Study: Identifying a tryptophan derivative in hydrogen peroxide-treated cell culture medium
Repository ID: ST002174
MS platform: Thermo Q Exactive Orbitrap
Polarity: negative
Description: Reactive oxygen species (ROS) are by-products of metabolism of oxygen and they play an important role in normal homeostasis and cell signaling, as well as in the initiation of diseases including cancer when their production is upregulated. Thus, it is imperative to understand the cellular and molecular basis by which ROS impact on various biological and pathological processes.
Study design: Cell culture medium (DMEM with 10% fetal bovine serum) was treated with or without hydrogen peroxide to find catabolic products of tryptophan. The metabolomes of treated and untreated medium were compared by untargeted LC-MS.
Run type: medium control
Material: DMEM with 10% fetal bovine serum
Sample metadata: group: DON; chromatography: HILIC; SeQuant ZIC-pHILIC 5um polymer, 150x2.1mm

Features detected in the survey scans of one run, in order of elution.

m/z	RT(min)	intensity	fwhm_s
178.0263	3.48	3.4e4	9
100.5645	3.48	3.2e4	18
68.9844	3.50	1.7e5	6
106.0996	3.50	5.9e4	31
244.0837	3.50	5.0e4	49
112.6534	3.50	5.0e4	12
203.0568	3.50	4.3e4	36
279.3434	3.50	4.1e4	19
212.0051	3.50	3.9e4	12
226.0923	3.50	3.7e4	28
205.0842	3.50	3.7e4	22
112.9413	3.53	1.5e5	9
178.0225	3.53	9.9e4	14
188.9386	3.53	8.9e4	197
112.9690	3.53	7.1e4	18
273.0605	3.53	6.8e4	15
206.0463	3.53	6.1e4	17
461.7712	3.53	5.7e4	18
628.5235	3.53	5.6e4	14
74.9926	3.53	5.4e4	9
85.9985	3.53	5.1e4	75
133.8875	3.53	4.3e4	15
157.1321	3.53	3.7e4	16
271.0950	3.53	3.2e4	9
69.8362	3.53	2.7e4	12
165.0660	3.53	2.5e4	14
156.9422	3.56	7.6e4	21
199.0064	3.56	6.0e4	19
112.6551	3.56	5.1e4	16
186.9997	3.56	4.9e4	16
94.9919	3.56	4.8e4	40
113.3147	3.56	4.8e4	16
226.2691	3.56	4.5e4	15
353.5439	3.56	4.4e4	12
250.0365	3.56	3.8e4	10
157.1309	3.56	3.6e4	17
140.9646	3.56	3.5e4	10
169.0133	3.56	3.3e4	11
162.9592	3.58	1.5e5	36
193.1075	3.58	1.2e5	12
228.9315	3.58	7.7e4	42
113.3170	3.58	6.2e4	12
628.5166	3.58	5.3e4	9
112.6520	3.58	5.2e4	9
204.9127	3.58	4.7e4	18
222.9145	3.58	4.4e4	32
279.3463	3.58	4.3e4	21
116.9274	3.58	4.0e4	10
101.0233	3.58	3.8e4	13
78.2941	3.58	2.7e4	9
113.0282	3.61	1.7e5	14
169.0974	3.61	9.9e4	255
166.9565	3.61	7.6e4	129
113.0681	3.61	6.7e4	15
113.1296	3.61	6.7e4	14
112.8995	3.61	6.4e4	11
905.0701	3.61	5.8e4	22
91.0389	3.61	5.7e4	19
146.9649	3.61	5.0e4	42
296.1266	3.61	3.9e4	34
115.4432	3.61	3.7e4	12
113.0229	3.61	3.1e4	13
122.9664	3.63	1.3e5	36
213.0552	3.63	1.2e5	33
196.0101	3.63	5.0e4	16
164.0344	3.63	4.3e4	20
199.5059	3.63	3.5e4	8
226.2708	3.63	3.0e4	14
202.0286	3.65	1.5e5	17
69.0052	3.65	1.3e5	19
151.0391	3.65	1.0e5	14
188.0346	3.65	7.6e4	16
220.0335	3.65	7.4e4	16
88.3871	3.65	3.6e4	11
272.0187	3.65	3.1e4	46
122.0543	3.67	6.8e4	5
116.0706	3.67	4.7e4	26
105.0546	3.67	4.3e4	23
135.0189	3.67	4.2e4	17
194.0175	3.67	4.2e4	15
135.0383	3.67	4.2e4	89
146.0479	3.67	3.0e4	22
162.0300	3.67	2.9e4	89
98.9657	3.67	2.6e4	8
141.9227	3.69	4.5e4	26
153.0659	3.69	4.2e4	15
282.1110	3.69	4.1e4	44
205.1081	3.69	3.6e4	48
353.5473	3.69	3.4e4	12
143.0353	3.71	1.4e5	4
137.0233	3.71	1.4e5	17
176.0821	3.71	1.3e5	110
107.0557	3.71	1.0e5	13
226.0842	3.71	8.4e4	13
172.9906	3.71	7.9e4	9
121.0589	3.71	6.9e4	8
123.0189	3.71	5.9e4	90
264.1004	3.71	5.7e4	43
148.0870	3.71	5.6e4	7
256.0953	3.71	5.5e4	10
